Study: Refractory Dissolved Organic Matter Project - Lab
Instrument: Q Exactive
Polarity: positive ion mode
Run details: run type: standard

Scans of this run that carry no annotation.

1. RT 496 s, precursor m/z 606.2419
mz & int \\
229.1820 & 12 \\
230.1857 & 3 \\
256.2054 & 8 \\
257.2094 & 2 \\
352.2989 & 2 \\
434.3406 & 3 \\
435.3451 & 2 \\
464.3168 & 1 \\
478.3304 & 21 \\
479.3343 & 13 \\
480.3414 & 2 \\
562.2521 & 2 \\
606.2421 & 100 \\

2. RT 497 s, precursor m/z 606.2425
mz & int \\
229.1818 & 12 \\
256.2051 & 8 \\
434.3388 & 3 \\
478.3301 & 16 \\
479.3345 & 5 \\
562.2531 & 3 \\
606.2410 & 100 \\

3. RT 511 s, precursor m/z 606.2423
mz & int \\
214.1582 & 1 \\
216.1737 & 1 \\
228.1739 & 1 \\
229.1818 & 16 \\
230.1851 & 3 \\
256.2052 & 12 \\
257.2087 & 3 \\
338.2828 & 1 \\
352.2985 & 2 \\
353.3028 & 1 \\
434.3405 & 3 \\
435.3463 & 3 \\
436.3521 & 1 \\
464.3148 & 1 \\
478.3299 & 5 \\
479.3361 & 6 \\
480.3405 & 2 \\
562.2519 & 4 \\
563.2552 & 2 \\
606.2416 & 100 \\

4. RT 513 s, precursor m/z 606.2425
mz & int \\
214.1575 & 1 \\
216.1740 & 1 \\
228.1735 & 1 \\
229.1818 & 14 \\
230.1855 & 2 \\
242.1880 & 1 \\
256.2052 & 11 \\
257.2085 & 2 \\
338.2814 & 1 \\
352.2988 & 2 \\
353.3036 & 1 \\
434.3397 & 3 \\
435.3461 & 2 \\
464.3137 & 1 \\
478.3301 & 5 \\
479.3358 & 5 \\
480.3397 & 2 \\
562.2526 & 4 \\
563.2537 & 1 \\
606.2412 & 100 \\

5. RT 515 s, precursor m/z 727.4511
mz & int \\
135.0805 & 4 \\
405.2766 & 5 \\
530.3452 & 13 \\
531.3574 & 5 \\
677.4149 & 18 \\
695.4250 & 100 \\

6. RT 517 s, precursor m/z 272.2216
mz & int \\
271.0490 & 2 \\
271.3183 & 9 \\
272.0612 & 100 \\
272.1183 & 6 \\
272.2364 & 4 \\
272.2956 & 7 \\
272.3212 & 100 \\

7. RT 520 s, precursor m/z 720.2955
mz & int \\
152.1430 & 10 \\
224.2000 & 22 \\
556.4335 & 6 \\
592.3818 & 100 \\

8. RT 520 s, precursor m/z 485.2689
mz & int \\
139.0150 & 24 \\
213.0516 & 9 \\
285.2416 & 100 \\
286.2451 & 11 \\
405.2385 & 5 \\

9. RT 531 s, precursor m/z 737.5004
mz & int \\
737.3361 & 3 \\
737.3884 & 3 \\
737.4996 & 100 \\

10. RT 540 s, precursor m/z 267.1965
mz & int \\
109.0643 & 4 \\
211.1322 & 100 \\
235.1323 & 8 \\
267.1945 & 34 \\

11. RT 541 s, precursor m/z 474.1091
mz & int \\
91.0568 & 27 \\
114.0730 & 5 \\
344.9751 & 98 \\
367.9911 & 5 \\
415.0350 & 100 \\
433.0449 & 12 \\
474.1093 & 17 \\

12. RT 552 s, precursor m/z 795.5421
mz & int \\
795.5413 & 100 \\

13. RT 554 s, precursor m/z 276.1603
mz & int \\
150.0587 & 1 \\
220.0982 & 1 \\
244.1364 & 1 \\
261.1274 & 1 \\
276.1589 & 100 \\

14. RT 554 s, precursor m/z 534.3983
mz & int \\
97.1004 & 1 \\
111.1159 & 1 \\
208.1702 & 1 \\
227.2350 & 1 \\
491.2220 & 1 \\
516.3661 & 1 \\
517.3717 & 2 \\
534.4001 & 100 \\

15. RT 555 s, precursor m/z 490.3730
mz & int \\
104.1066 & 48 \\
105.1099 & 4 \\
132.1016 & 15 \\
490.3782 & 100 \\

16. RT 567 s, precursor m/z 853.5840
mz & int \\
853.5824 & 100 \\

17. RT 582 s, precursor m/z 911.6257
mz & int \\
911.6246 & 100 \\

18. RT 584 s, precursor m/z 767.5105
mz & int \\
87.1015 & 2 \\
89.0596 & 5 \\
103.9755 & 2 \\
107.0851 & 5 \\
112.9805 & 3 \\
121.1005 & 4 \\
123.0800 & 3 \\
133.0853 & 5 \\
143.0080 & 3 \\
145.1007 & 5 \\
147.0801 & 3 \\
193.1222 & 4 \\
193.2345 & 2 \\
211.1122 & 3 \\
300.2234 & 3 \\
359.0377 & 3 \\
365.9291 & 3 \\
378.6953 & 3 \\
488.8094 & 3 \\
518.6174 & 3 \\
767.5127 & 100 \\

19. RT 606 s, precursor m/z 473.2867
mz & int \\
95.0853 & 1 \\
107.0852 & 1 \\
109.1006 & 2 \\
117.0542 & 2 \\
133.1009 & 1 \\
455.2719 & 2 \\
473.2887 & 100 \\

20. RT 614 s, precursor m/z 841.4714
mz & int \\
73.9430 & 8 \\
82.0834 & 5 \\
101.1362 & 6 \\
102.9447 & 5 \\
107.0856 & 6 \\
135.0800 & 6 \\
152.0255 & 10 \\
161.0951 & 10 \\
176.9685 & 6 \\
179.1050 & 11 \\
187.1485 & 7 \\
195.1009 & 11 \\
212.9017 & 6 \\
213.1108 & 12 \\
217.1205 & 6 \\
256.0565 & 6 \\
307.9576 & 6 \\
324.7585 & 6 \\
352.3991 & 6 \\
397.2357 & 7 \\
841.4725 & 100 \\

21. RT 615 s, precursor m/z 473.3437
mz & int \\
472.2778 & 1 \\
472.3244 & 1 \\
473.2877 & 14 \\
473.3426 & 100 \\

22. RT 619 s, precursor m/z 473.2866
mz & int \\
81.0695 & 2 \\
83.0850 & 1 \\
95.0850 & 2 \\
107.0848 & 1 \\
109.1001 & 3 \\
111.0794 & 1 \\
121.1007 & 2 \\
123.1156 & 2 \\
125.0955 & 2 \\
133.1004 & 2 \\
135.0797 & 1 \\
135.1163 & 3 \\
137.0958 & 2 \\
149.0948 & 1 \\
149.1315 & 2 \\
151.1107 & 1 \\
161.1316 & 2 \\
173.1317 & 1 \\
195.1371 & 3 \\
196.1410 & 2 \\
235.1288 & 3 \\
236.1326 & 2 \\
273.1843 & 1 \\
315.1580 & 3 \\
328.1903 & 2 \\
345.2136 & 3 \\
392.2857 & 3 \\
473.2885 & 100 \\

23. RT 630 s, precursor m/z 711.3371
mz & int \\
638.3055 & 1 \\
711.3364 & 100 \\

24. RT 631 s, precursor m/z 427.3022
mz & int \\
109.1005 & 1 \\
247.1476 & 1 \\
315.1208 & 1 \\
427.3013 & 100 \\

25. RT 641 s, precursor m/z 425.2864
mz & int \\
81.0700 & 1 \\
95.0852 & 2 \\
97.1012 & 1 \\
107.0849 & 2 \\
109.1008 & 2 \\
121.1009 & 1 \\
123.1159 & 2 \\
133.1008 & 1 \\
135.1168 & 1 \\
137.1326 & 1 \\
149.1324 & 1 \\
151.1123 & 1 \\
159.1175 & 1 \\
161.1329 & 1 \\
163.0386 & 1 \\
163.1483 & 1 \\
171.1169 & 1 \\
173.0964 & 1 \\
173.1332 & 1 \\
185.1326 & 1 \\
327.1930 & 2 \\
343.2654 & 1 \\
369.2063 & 1 \\
375.2895 & 1 \\
393.2816 & 1 \\
407.2924 & 2 \\
407.3336 & 1 \\
425.2814 & 100 \\

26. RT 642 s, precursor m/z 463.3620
mz & int \\
51.0396 & 31 \\
59.0876 & 35 \\
62.9478 & 36 \\
63.9212 & 38 \\
95.0852 & 67 \\
95.9905 & 48 \\
100.9987 & 39 \\
105.0472 & 47 \\
107.0849 & 52 \\
133.1003 & 68 \\
149.1324 & 45 \\
151.1114 & 48 \\
199.1805 & 47 \\
201.1264 & 48 \\
283.8759 & 41 \\
320.2337 & 40 \\
400.1135 & 40 \\
403.3163 & 61 \\
413.2498 & 40 \\
435.1522 & 100 \\
440.1569 & 82 \\
441.3263 & 80 \\
445.2773 & 70 \\
458.1696 & 80 \\

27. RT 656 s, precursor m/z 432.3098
mz & int \\
95.0488 & 7 \\
109.1008 & 11 \\
121.1009 & 9 \\
127.0750 & 6 \\
135.1162 & 8 \\
137.0956 & 6 \\
147.0795 & 11 \\
149.0957 & 7 \\
149.1321 & 8 \\
151.1110 & 12 \\
163.1111 & 9 \\
165.1270 & 6 \\
179.1420 & 20 \\
189.1638 & 7 \\
192.1375 & 23 \\
193.1219 & 11 \\
205.1581 & 8 \\
223.1683 & 15 \\
231.1739 & 8 \\
273.2225 & 7 \\
285.2216 & 9 \\
290.2124 & 7 \\
291.2304 & 12 \\
303.2336 & 8 \\
320.2590 & 9 \\
396.2888 & 34 \\
414.2991 & 100 \\
432.3139 & 74 \\

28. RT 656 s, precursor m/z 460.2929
mz & int \\
210.1843 & 33 \\
242.2108 & 34 \\
291.0767 & 6 \\
292.0796 & 6 \\
347.1394 & 18 \\
348.1425 & 42 \\
403.2017 & 22 \\
404.2049 & 100 \\
460.2981 & 8 \\

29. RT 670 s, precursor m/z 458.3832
mz & int \\
100.0515 & 7 \\
103.9719 & 7 \\
109.1008 & 7 \\
121.1011 & 7 \\
135.9840 & 7 \\
206.8488 & 8 \\
275.8633 & 7 \\
331.2979 & 7 \\
336.6841 & 7 \\
421.8349 & 8 \\
456.4031 & 7 \\
458.3830 & 100 \\

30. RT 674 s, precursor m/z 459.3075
mz & int \\
52.9049 & 34 \\
76.9714 & 31 \\
83.0851 & 57 \\
93.9974 & 31 \\
95.0849 & 62 \\
97.1003 & 37 \\
105.0690 & 33 \\
107.0853 & 40 \\
109.1007 & 59 \\
119.8834 & 42 \\
121.1002 & 100 \\
123.1161 & 56 \\
135.1164 & 64 \\
137.1313 & 32 \\
139.1108 & 33 \\
161.1319 & 41 \\
163.1470 & 85 \\
173.0945 & 32 \\
174.8016 & 35 \\
180.9917 & 36 \\
262.2590 & 33 \\
301.1809 & 37 \\
427.3586 & 71 \\

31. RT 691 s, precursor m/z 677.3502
mz & int \\
60.0334 & 1 \\
94.8664 & 1 \\
158.8551 & 1 \\
171.1174 & 1 \\
183.9318 & 1 \\
213.2732 & 1 \\
267.1204 & 1 \\
280.0537 & 1 \\
317.6559 & 1 \\
321.2440 & 1 \\
324.0898 & 1 \\
338.1315 & 1 \\
387.4594 & 1 \\
452.3882 & 1 \\
557.4017 & 3 \\
612.9156 & 1 \\
624.1290 & 1 \\
645.8821 & 1 \\
671.3484 & 1 \\
677.3489 & 100 \\

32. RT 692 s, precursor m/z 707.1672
mz & int \\
66.0955 & 3 \\
72.0452 & 3 \\
77.0634 & 4 \\
94.9618 & 3 \\
160.9978 & 3 \\
173.0012 & 3 \\
246.0137 & 3 \\
300.7173 & 4 \\
321.2034 & 4 \\
395.8588 & 4 \\
501.3767 & 3 \\
557.4574 & 4 \\
707.1667 & 100 \\

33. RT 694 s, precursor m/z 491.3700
mz & int \\
210.1844 & 12 \\
227.2109 & 3 \\
491.3687 & 100 \\

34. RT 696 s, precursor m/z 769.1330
mz & int \\
56.9509 & 2 \\
70.9781 & 1 \\
124.8594 & 2 \\
124.8968 & 1 \\
144.1299 & 1 \\
170.8387 & 2 \\
185.2074 & 1 \\
259.0710 & 2 \\
453.2859 & 2 \\
457.8915 & 2 \\
460.0181 & 2 \\
488.4221 & 1 \\
570.3754 & 2 \\
582.0883 & 2 \\
600.3380 & 2 \\
607.3530 & 2 \\
769.1310 & 100 \\

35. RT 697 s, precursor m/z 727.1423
mz & int \\
142.0940 & 86 \\
153.8322 & 91 \\
215.1858 & 93 \\
292.1907 & 97 \\
300.7872 & 88 \\
404.0859 & 98 \\
439.7607 & 86 \\
462.1590 & 90 \\
474.9345 & 89 \\
544.1841 & 96 \\
575.1302 & 100 \\

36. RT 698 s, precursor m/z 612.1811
mz & int \\
91.0569 & 41 \\
114.0728 & 10 \\
149.0443 & 8 \\
167.0548 & 29 \\
221.0836 & 10 \\
239.0942 & 54 \\
240.0948 & 17 \\
241.0912 & 24 \\
268.9778 & 9 \\
270.9744 & 6 \\
285.0084 & 18 \\
286.0093 & 9 \\
287.0087 & 16 \\
299.0608 & 39 \\
300.0610 & 17 \\
301.0584 & 30 \\
303.0196 & 12 \\
305.0184 & 10 \\
346.9737 & 7 \\
355.0688 & 60 \\
356.0693 & 37 \\
357.0668 & 100 \\
373.0779 & 10 \\
374.0797 & 6 \\
375.0774 & 17 \\
417.0336 & 8 \\
418.9936 & 6 \\
420.9919 & 17 \\

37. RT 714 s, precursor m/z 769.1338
mz & int \\
66.9911 & 1 \\
68.8897 & 1 \\
73.0644 & 1 \\
79.9941 & 1 \\
85.9078 & 1 \\
86.9175 & 1 \\
100.9892 & 1 \\
137.9530 & 1 \\
144.8535 & 1 \\
145.0851 & 2 \\
148.9729 & 2 \\
163.9321 & 1 \\
171.8527 & 1 \\
233.8341 & 1 \\
238.1656 & 1 \\
339.2159 & 1 \\
412.9321 & 1 \\
512.7704 & 1 \\
651.9606 & 2 \\
666.3261 & 1 \\
769.1317 & 100 \\

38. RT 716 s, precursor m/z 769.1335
mz & int \\
61.9783 & 4 \\
72.9018 & 4 \\
73.0643 & 5 \\
77.9750 & 5 \\
84.9638 & 5 \\
119.0290 & 4 \\
121.1251 & 5 \\
125.0427 & 5 \\
130.1361 & 5 \\
145.0851 & 9 \\
152.0260 & 5 \\
160.9542 & 4 \\
183.9257 & 8 \\
193.0482 & 5 \\
220.8996 & 5 \\
223.9312 & 5 \\
260.1608 & 5 \\
319.1257 & 5 \\
385.1767 & 5 \\
433.0028 & 5 \\
491.0828 & 5 \\
495.1761 & 5 \\
704.7695 & 5 \\
712.4004 & 5 \\
769.1324 & 100 \\

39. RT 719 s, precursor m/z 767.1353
mz & int \\
74.8888 & 3 \\
151.9197 & 3 \\
266.1778 & 3 \\
289.7948 & 3 \\
385.1787 & 5 \\
385.2318 & 3 \\
429.4378 & 3 \\
504.4127 & 3 \\
697.8011 & 3 \\
714.3213 & 3 \\
767.1330 & 100 \\

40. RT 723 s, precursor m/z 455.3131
mz & int \\
130.1654 & 1 \\
141.1271 & 3 \\
146.8991 & 1 \\
152.8494 & 2 \\
152.8946 & 1 \\
160.1006 & 1 \\
171.0047 & 3 \\
181.1206 & 2 \\
189.0163 & 3 \\
228.2330 & 1 \\
251.0086 & 1 \\
315.1556 & 15 \\
329.1364 & 2 \\
329.1713 & 9 \\
340.3601 & 1 \\
357.1713 & 1 \\
387.1774 & 9 \\
405.1909 & 1 \\
455.3152 & 100 \\

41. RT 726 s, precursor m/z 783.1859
mz & int \\
563.8911 & 1 \\
706.7664 & 1 \\
781.1858 & 5 \\
783.1844 & 100 \\

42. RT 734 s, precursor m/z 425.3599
mz & int \\
50.0515 & 1 \\
58.9767 & 1 \\
73.8989 & 1 \\
107.8939 & 1 \\
281.1352 & 7 \\
308.8145 & 2 \\
309.1310 & 2 \\
357.1465 & 1 \\
365.1926 & 21 \\
425.3583 & 100 \\

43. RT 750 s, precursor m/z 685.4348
mz & int \\
670.4041 & 1 \\
685.4339 & 100 \\

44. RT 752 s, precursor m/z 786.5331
mz & int \\
55.0659 & 4 \\
58.0534 & 3 \\
74.1078 & 3 \\
89.8897 & 3 \\
89.9254 & 3 \\
125.0823 & 4 \\
346.3167 & 4 \\
553.1652 & 4 \\
697.4293 & 4 \\
786.5345 & 100 \\

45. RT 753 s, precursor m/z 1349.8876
mz & int \\
685.4340 & 53 \\
686.4357 & 100 \\
687.4386 & 55 \\

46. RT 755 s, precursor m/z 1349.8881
mz & int \\
685.4333 & 58 \\
686.4371 & 100 \\
687.4406 & 57 \\

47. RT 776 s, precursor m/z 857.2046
mz & int \\
158.0805 & 1 \\
218.1013 & 1 \\
625.8265 & 1 \\
842.1919 & 1 \\
843.1771 & 1 \\
855.2038 & 8 \\
857.2021 & 100 \\

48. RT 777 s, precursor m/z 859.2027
mz & int \\
59.9987 & 1 \\
85.8893 & 1 \\
104.9083 & 1 \\
107.8601 & 1 \\
113.9701 & 1 \\
133.0132 & 1 \\
140.1764 & 1 \\
153.1582 & 1 \\
167.0466 & 1 \\
177.1996 & 1 \\
181.0829 & 1 \\
219.8707 & 1 \\
222.9360 & 1 \\
261.9579 & 1 \\
279.2335 & 1 \\
383.4076 & 1 \\
408.7023 & 1 \\
512.7584 & 1 \\
514.2742 & 1 \\
604.0411 & 1 \\
606.0544 & 1 \\
632.7008 & 1 \\
859.2009 & 100 \\

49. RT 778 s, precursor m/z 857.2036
mz & int \\
60.9309 & 1 \\
63.0247 & 1 \\
122.0574 & 1 \\
123.8424 & 1 \\
145.9719 & 1 \\
158.0802 & 2 \\
207.1418 & 1 \\
218.1015 & 2 \\
232.2600 & 1 \\
248.0177 & 1 \\
379.8805 & 1 \\
446.1866 & 1 \\
587.2265 & 1 \\
732.0682 & 1 \\
804.9297 & 1 \\
855.2081 & 5 \\
857.2015 & 100 \\

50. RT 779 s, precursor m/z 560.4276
mz & int \\
84.0929 & 1 \\
91.9160 & 1 \\
94.0788 & 2 \\
103.1286 & 2 \\
153.1457 & 1 \\
248.1795 & 2 \\
297.7858 & 1 \\
320.2189 & 15 \\
331.3131 & 2 \\
331.4102 & 2 \\
334.2334 & 11 \\
351.3548 & 2 \\
385.1802 & 3 \\
519.0082 & 3 \\
560.4312 & 100 \\

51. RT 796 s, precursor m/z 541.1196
mz & int \\
526.0941 & 1 \\
541.1187 & 100 \\
